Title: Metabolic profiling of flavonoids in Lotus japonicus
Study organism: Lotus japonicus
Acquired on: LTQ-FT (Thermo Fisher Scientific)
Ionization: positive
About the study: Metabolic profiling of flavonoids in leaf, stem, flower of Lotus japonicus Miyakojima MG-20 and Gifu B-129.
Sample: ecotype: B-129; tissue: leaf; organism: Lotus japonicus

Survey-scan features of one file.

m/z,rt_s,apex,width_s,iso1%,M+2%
609.2682,1608,1.5e5,3,-,-
1139.5706,1612,1.5e5,4,-,-
609.2725,1614,2.4e5,3,-,-
741.2231,1624,1.3e5,8,35,8
1123.6394,1626,2.5e5,2,-,-
271.1888,1627,1.7e5,3,-,-
1123.6463,1631,3.5e5,2,-,-
271.1896,1634,1.3e5,3,-,-
378.0353,1635,1.4e5,10,-,-
609.2661,1643,1.7e5,3,-,-
1124.6112,1644,2.2e5,4,-,-
271.1859,1644,1.2e5,6,-,-
609.2713,1648,1.6e5,6,-,-
1123.6401,1653,3.4e5,5,-,-
609.2675,1655,1.9e5,4,-,-
1123.6322,1659,5.6e5,3,-,-
609.2723,1662,1.5e5,3,-,-
1124.7411,1668,2.5e5,3,-,-
609.2633,1668,1.6e5,3,-,-
609.2670,1672,1.7e5,3,-,-
1139.5842,1678,1.3e5,6,-,-
235.1813,1686,1.3e5,4,-,-
609.2676,1688,2.3e5,4,-,-
1123.6421,1690,3.5e5,3,-,-
1296.5792,1690,2.6e5,3,-,-
1296.6390,1692,4.3e5,3,-,-
1296.7794,1693,2.4e5,24,-,-
1296.4436,1694,4.4e5,4,-,-
1008.5644,1694,1.1e5,4,-,-
1296.9216,1697,1.7e5,33,-,-
1123.6360,1697,3.0e5,5,-,-
1134.9325,1698,1.7e5,28,-,-
609.2692,1698,1.6e5,3,-,-
1135.0579,1700,1.1e5,30,-,-
1123.6431,1701,3.8e5,5,-,-
1008.7947,1701,1.3e5,5,-,-
1296.2088,1702,2.8e5,5,-,-
1134.5572,1704,3.2e5,26,-,-
1134.4318,1704,2.5e5,27,-,-
1135.3088,1706,1.5e5,3,-,-
